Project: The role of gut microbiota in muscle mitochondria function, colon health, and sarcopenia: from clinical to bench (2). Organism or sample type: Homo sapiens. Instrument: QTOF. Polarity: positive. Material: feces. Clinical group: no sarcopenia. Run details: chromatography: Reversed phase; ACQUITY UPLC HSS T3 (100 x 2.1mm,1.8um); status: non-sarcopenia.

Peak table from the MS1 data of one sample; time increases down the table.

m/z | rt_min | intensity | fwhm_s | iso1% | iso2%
402.233 | 3.06 | 5.5e2 | 2 | - | -
221.165 | 3.06 | 5.5e2 | 2 | - | -
301.211 | 3.06 | 5.0e2 | 2 | - | -
407.189 | 3.06 | 4.5e2 | 2 | - | -
107.086 | 3.06 | 3.4e2 | 3 | - | -
236.164 | 3.06 | 9.6e2 | 3 | - | -
339.167 | 3.06 | 4.0e2 | 3 | - | -
409.183 | 3.07 | 1.1e3 | 3 | - | -
168.081 | 3.07 | 5.5e2 | 3 | - | -
247.165 | 3.07 | 5.3e2 | 4 | - | -
329.080 | 3.07 | 3.3e2 | 2 | - | -
214.086 | 3.08 | 1.6e3 | 3 | - | -
371.227 | 3.08 | 1.3e3 | 3 | - | -
201.992 | 3.08 | 6.9e2 | 4 | - | -
168.033 | 3.08 | 6.8e2 | 3 | - | -
143.073 | 3.08 | 5.0e2 | 2 | - | -
187.028 | 3.08 | 4.7e2 | 3 | - | -
130.065 | 3.08 | 4.5e2 | 7 | - | -
184.096 | 3.08 | 3.4e2 | 12 | - | -
120.081 | 3.09 | 8.3e2 | 4 | - | -
260.186 | 3.09 | 5.8e2 | 2 | - | -
188.070 | 3.09 | 5.0e2 | 4 | - | -
243.019 | 3.09 | 4.3e2 | 2 | - | -
303.227 | 3.10 | 3.9e2 | 6 | - | -
312.154 | 3.10 | 3.7e2 | 3 | - | -
427.200 | 3.11 | 1.2e3 | 3 | - | -
244.118 | 3.11 | 4.0e2 | 2 | - | -
77.039 | 3.11 | 3.6e2 | 5 | - | -
239.138 | 3.11 | 9.1e2 | 5 | - | -
273.123 | 3.11 | 7.5e2 | 3 | - | -
344.185 | 3.11 | 4.6e2 | 4 | - | -
137.097 | 3.11 | 3.8e2 | 18 | - | -
177.948 | 3.11 | 3.2e2 | 4 | - | -
399.205 | 3.12 | 5.0e2 | 5 | - | -
154.050 | 3.12 | 4.5e2 | 2 | - | -
285.125 | 3.12 | 4.3e2 | 3 | - | -
169.123 | 3.12 | 3.4e2 | 14 | - | -
330.238 | 3.13 | 9.0e2 | 4 | - | -
311.147 | 3.13 | 4.7e2 | 10 | - | -
308.233 | 3.13 | 3.8e2 | 2 | - | -
111.081 | 3.13 | 2.5e2 | 3 | - | -
100.076 | 3.14 | 8.6e2 | 4 | - | -
81.070 | 3.14 | 6.1e2 | 59 | - | -
387.156 | 3.14 | 4.3e2 | 5 | - | -
159.150 | 3.15 | 2.9e2 | 2 | - | -
265.105 | 3.16 | 8.8e2 | 19 | - | -
399.126 | 3.16 | 5.2e2 | 2 | - | -
336.159 | 3.16 | 4.7e2 | 5 | - | -
302.152 | 3.16 | 4.2e2 | 3 | - | -
171.101 | 3.16 | 3.6e2 | 8 | - | -
232.003 | 3.16 | 3.0e2 | 6 | - | -
377.146 | 3.16 | 1.2e3 | 3 | - | -
356.185 | 3.16 | 6.3e2 | 4 | - | -
214.086 | 3.16 | 5.3e2 | 3 | - | -
251.126 | 3.16 | 4.3e2 | 12 | - | -
160.134 | 3.16 | 3.2e2 | 5 | - | -
211.133 | 3.17 | 6.3e2 | 17 | - | -
285.130 | 3.17 | 3.6e2 | 3 | - | -
126.021 | 3.17 | 3.4e2 | 3 | - | -
68.995 | 3.17 | 3.1e2 | 6 | - | -
472.274 | 3.18 | 1.5e3 | 3 | 25 | -
91.055 | 3.18 | 3.6e2 | 10 | - | -
266.175 | 3.19 | 1.5e3 | 4 | - | -
307.238 | 3.19 | 8.3e2 | 4 | - | -
324.191 | 3.19 | 4.4e2 | 5 | - | -
85.065 | 3.19 | 2.9e2 | 9 | - | -
199.088 | 3.20 | 5.0e2 | 3 | - | -
234.123 | 3.20 | 4.8e2 | 3 | - | -
215.126 | 3.20 | 4.1e2 | 9 | - | -
97.065 | 3.20 | 3.5e2 | 11 | - | -
223.095 | 3.21 | 5.3e2 | 32 | - | -
87.044 | 3.21 | 4.4e2 | 49 | - | -
339.191 | 3.21 | 4.0e2 | 5 | - | -
155.107 | 3.21 | 3.4e2 | 11 | - | -
177.948 | 3.21 | 2.7e2 | 5 | - | -
358.201 | 3.21 | 2.6e2 | 2 | - | -
167.106 | 3.21 | 1.1e3 | 23 | - | -
99.044 | 3.21 | 7.7e2 | 33 | - | -
282.170 | 3.21 | 5.3e2 | 4 | - | -
113.060 | 3.21 | 5.2e2 | 27 | - | -
243.117 | 3.21 | 4.4e2 | 3 | - | -
127.075 | 3.21 | 4.1e2 | 57 | - | -
193.122 | 3.21 | 2.6e2 | 4 | - | -
340.259 | 3.22 | 1.6e3 | 3 | - | -
169.077 | 3.22 | 1.4e3 | 5 | - | -
308.234 | 3.22 | 9.9e2 | 3 | - | -
362.241 | 3.22 | 7.6e2 | 3 | - | -
165.091 | 3.22 | 6.7e2 | 23 | - | -
185.115 | 3.23 | 5.8e2 | 5 | - | -
512.317 | 3.23 | 4.8e2 | 3 | - | -
446.258 | 3.23 | 4.8e2 | 2 | - | -
360.182 | 3.23 | 3.7e2 | 2 | - | -
453.209 | 3.24 | 1.0e3 | 2 | - | -
241.099 | 3.24 | 6.9e2 | 6 | - | -
415.253 | 3.24 | 6.0e2 | 2 | - | -
107.086 | 3.24 | 3.8e2 | 10 | - | -
213.139 | 3.25 | 1.6e3 | 4 | - | -
256.165 | 3.25 | 1.1e3 | 3 | - | -
128.107 | 3.25 | 9.4e2 | 3 | - | -
283.111 | 3.25 | 6.8e2 | 5 | - | -
173.165 | 3.25 | 6.7e2 | 2 | - | -
280.191 | 3.26 | 9.1e2 | 3 | - | -
105.071 | 3.26 | 4.6e2 | 4 | - | -
316.223 | 3.26 | 4.4e2 | 6 | - | -
283.151 | 3.26 | 2.4e2 | 4 | - | -
409.115 | 3.26 | 1.3e3 | 2 | - | -
225.111 | 3.26 | 1.1e3 | 20 | - | -
207.101 | 3.26 | 9.0e2 | 19 | - | -
359.228 | 3.26 | 6.6e2 | 4 | - | -
79.055 | 3.26 | 4.5e2 | 24 | - | -
258.207 | 3.27 | 1.6e3 | 3 | - | -
373.244 | 3.27 | 5.7e2 | 3 | - | -
281.136 | 3.27 | 3.3e2 | 6 | - | -
282.191 | 3.28 | 6.2e2 | 2 | - | -
125.026 | 3.28 | 3.4e2 | 6 | - | -
111.044 | 3.28 | 3.3e2 | 5 | - | -
157.974 | 3.28 | 3.2e2 | 13 | - | -
302.208 | 3.31 | 3.7e2 | 2 | - | -
193.170 | 3.32 | 5.2e2 | 3 | - | -
346.232 | 3.32 | 3.8e2 | 2 | - | -
262.981 | 3.33 | 2.7e2 | 3 | - | -
159.991 | 3.35 | 3.1e2 | 4 | - | -
188.128 | 3.36 | 1.3e3 | 3 | - | -
120.080 | 3.36 | 6.3e2 | 4 | - | -
403.254 | 3.36 | 4.2e2 | 2 | - | -
170.117 | 3.36 | 1.4e3 | 3 | - | -
156.102 | 3.36 | 9.6e2 | 4 | - | -
332.218 | 3.36 | 7.0e2 | 4 | - | -
210.110 | 3.36 | 6.7e2 | 3 | - | -
138.092 | 3.36 | 5.7e2 | 2 | - | -
359.229 | 3.36 | 3.3e2 | 3 | - | -
360.181 | 3.37 | 5.8e2 | 3 | - | -
250.180 | 3.37 | 5.1e2 | 4 | - | -
321.217 | 3.37 | 5.1e2 | 3 | - | -
209.080 | 3.37 | 4.9e2 | 3 | - | -
346.213 | 3.37 | 3.3e2 | 3 | - | -
301.153 | 3.37 | 3.2e2 | 2 | - | -
323.110 | 3.38 | 1.2e3 | 2 | - | -
497.235 | 3.38 | 9.3e2 | 2 | - | -
194.154 | 3.38 | 4.3e2 | 2 | - | -
368.242 | 3.40 | 3.8e2 | 3 | - | -
321.094 | 3.41 | 1.2e3 | 2 | - | -
163.075 | 3.41 | 4.8e2 | 2 | - | -
104.993 | 3.41 | 3.9e2 | 36 | - | -
228.171 | 3.41 | 2.9e2 | 2 | - | -
316.223 | 3.41 | 5.3e2 | 3 | - | -
374.228 | 3.41 | 5.2e2 | 3 | - | -
281.094 | 3.41 | 4.2e2 | 5 | - | -
114.128 | 3.42 | 1.2e3 | 3 | - | -
367.281 | 3.42 | 5.7e2 | 2 | - | -
306.181 | 3.42 | 5.0e2 | 4 | - | -
338.206 | 3.42 | 3.9e2 | 7 | - | -
251.175 | 3.43 | 4.1e2 | 3 | - | -
577.232 | 3.45 | 7.6e2 | 2 | - | -
214.144 | 3.46 | 8.5e2 | 3 | - | -
330.202 | 3.46 | 5.5e2 | 2 | - | -
581.256 | 3.46 | 7.2e2 | 3 | - | -
151.075 | 3.46 | 2.9e2 | 2 | - | -
98.962 | 3.46 | 2.7e2 | 7 | - | -
323.109 | 3.47 | 6.8e2 | 2 | - | -
516.300 | 3.47 | 5.5e2 | 2 | - | -
205.170 | 3.47 | 5.0e2 | 6 | - | -
109.065 | 3.47 | 4.5e2 | 46 | - | -
208.170 | 3.47 | 4.3e2 | 3 | - | -
209.080 | 3.48 | 6.5e2 | 3 | - | -
95.049 | 3.48 | 5.8e2 | 47 | - | -
69.994 | 3.48 | 3.6e2 | 5 | - | -
362.196 | 3.49 | 1.5e3 | 3 | 21 | -
185.128 | 3.49 | 6.7e2 | 3 | - | -
165.090 | 3.49 | 6.6e2 | 26 | - | -
283.115 | 3.51 | 5.9e2 | 10 | - | -
323.150 | 3.51 | 4.3e2 | 3 | - | -
131.950 | 3.51 | 3.5e2 | 7 | - | -
283.093 | 3.51 | 8.7e2 | 3 | - | -
541.261 | 3.51 | 8.2e2 | 2 | - | -
192.066 | 3.51 | 6.0e2 | 2 | - | -
170.118 | 3.51 | 5.4e2 | 2 | - | -
283.153 | 3.51 | 5.1e2 | 40 | - | -
146.117 | 3.51 | 3.2e2 | 2 | - | -
245.186 | 3.52 | 1.5e3 | 4 | - | -
163.112 | 3.52 | 9.2e2 | 3 | - | -
245.138 | 3.52 | 8.5e2 | 2 | - | -
547.359 | 3.52 | 5.5e2 | 3 | - | -
72.081 | 3.52 | 4.0e2 | 12 | - | -
312.191 | 3.52 | 3.7e2 | 2 | - | -
149.096 | 3.52 | 3.5e2 | 3 | - | -
139.123 | 3.52 | 3.3e2 | 4 | - | -
167.106 | 3.53 | 1.1e3 | 30 | - | -
344.254 | 3.53 | 7.7e2 | 8 | - | -
215.175 | 3.53 | 5.9e2 | 2 | - | -
214.047 | 3.53 | 5.1e2 | 2 | - | -
91.055 | 3.53 | 4.6e2 | 34 | - | -
93.070 | 3.53 | 4.4e2 | 20 | - | -
507.367 | 3.53 | 3.4e2 | 2 | - | -
111.044 | 3.53 | 2.7e2 | 7 | - | -
218.129 | 3.54 | 1.1e3 | 3 | - | -
237.156 | 3.54 | 4.1e2 | 2 | - | -
135.117 | 3.54 | 4.0e2 | 3 | - | -
355.231 | 3.54 | 3.2e2 | 2 | - | -
79.055 | 3.55 | 5.4e2 | 6 | - | -
